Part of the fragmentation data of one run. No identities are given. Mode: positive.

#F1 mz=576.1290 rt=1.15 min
High:
210.0430	218.0117	236.0220	254.0331	397.0689	415.0807
Mid:
174.0220	192.0310	228.0526	255.0355	272.0433	327.1006	345.1110	398.0743	416.0842
Low:
309.0903	371.0899	383.0807

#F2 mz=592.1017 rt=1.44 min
High:
232.9841	325.0635
Mid:
118.0635	326.0646	343.0757
Low:
153.0282	208.0062	233.9877	251.9962	268.0392	286.0484	287.0981	310.0398	323.0663	324.0625	327.0692	328.0517	413.0421

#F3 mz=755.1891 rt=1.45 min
High:
397.0703	415.0807
Mid:
236.0220	254.0324	398.0743	416.0844
Low:
218.0102	228.0513	259.0752	272.0435	277.0869	327.1010	345.1106	353.0805	371.0906	399.0760	417.0870	567.1753

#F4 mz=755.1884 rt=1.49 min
High:
397.0720	415.0810
Mid:
236.0219	254.0327	416.0852
Low:
218.0100	272.0435	277.0857	287.1014	327.1009	339.0922	345.1104	358.0633	371.0925	398.0735	399.0767	417.0794	567.1763

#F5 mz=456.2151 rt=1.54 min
High:
175.0777
Mid:
97.0643	115.0748	192.1050
Low:
130.0470	176.0829	177.0730	193.1057	287.1014

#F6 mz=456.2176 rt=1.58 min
High:
115.0743	175.0779
Mid:
176.0830	192.1039
Low:
130.0485	177.0684	287.0992

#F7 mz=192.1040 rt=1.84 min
High:
138.0653
Mid:
110.0705	123.0424
Low:
69.0700	73.0632	97.0642	109.0381	135.0453	162.0593

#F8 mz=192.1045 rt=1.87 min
High:
138.0656
Mid:
110.0705	123.0426
Low:
73.0645	83.0585	115.0751	119.0863

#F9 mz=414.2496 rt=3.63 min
High:
123.0430
Mid:
124.0464	163.0753
Low:
123.0183	131.0537	137.0582	145.0616	147.1172	149.0572	159.1161	187.1106	203.0002	205.1246	206.1274	239.1210	243.0320	315.1657	414.2547

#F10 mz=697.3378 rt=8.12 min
High:
581.2426	582.2461	637.3053	659.2872
Mid:
393.0853	525.1795	638.3086
Low:
147.1154	239.0468	295.1072	337.0228	394.0899	469.1190	526.1839	527.1854	583.2501	639.3121	660.2908

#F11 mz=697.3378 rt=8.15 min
High:
581.2432	582.2457	637.3048	659.2877
Mid:
393.0854	525.1790	638.3083	660.2901
Low:
147.1158	184.0725	337.0225	338.0297	394.0887	469.1201	526.1820	583.2551	639.3134	659.2051

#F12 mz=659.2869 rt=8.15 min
High:
659.2887
Low:
125.0182	133.0854	361.2333	639.3102

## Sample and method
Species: Homo sapiens
Instrument: maXis
Study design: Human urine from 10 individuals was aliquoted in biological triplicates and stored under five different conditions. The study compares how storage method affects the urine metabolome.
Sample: treatment: flash freeze; material: urine
Project: Urine Storage Study 5.16.22
MassIVE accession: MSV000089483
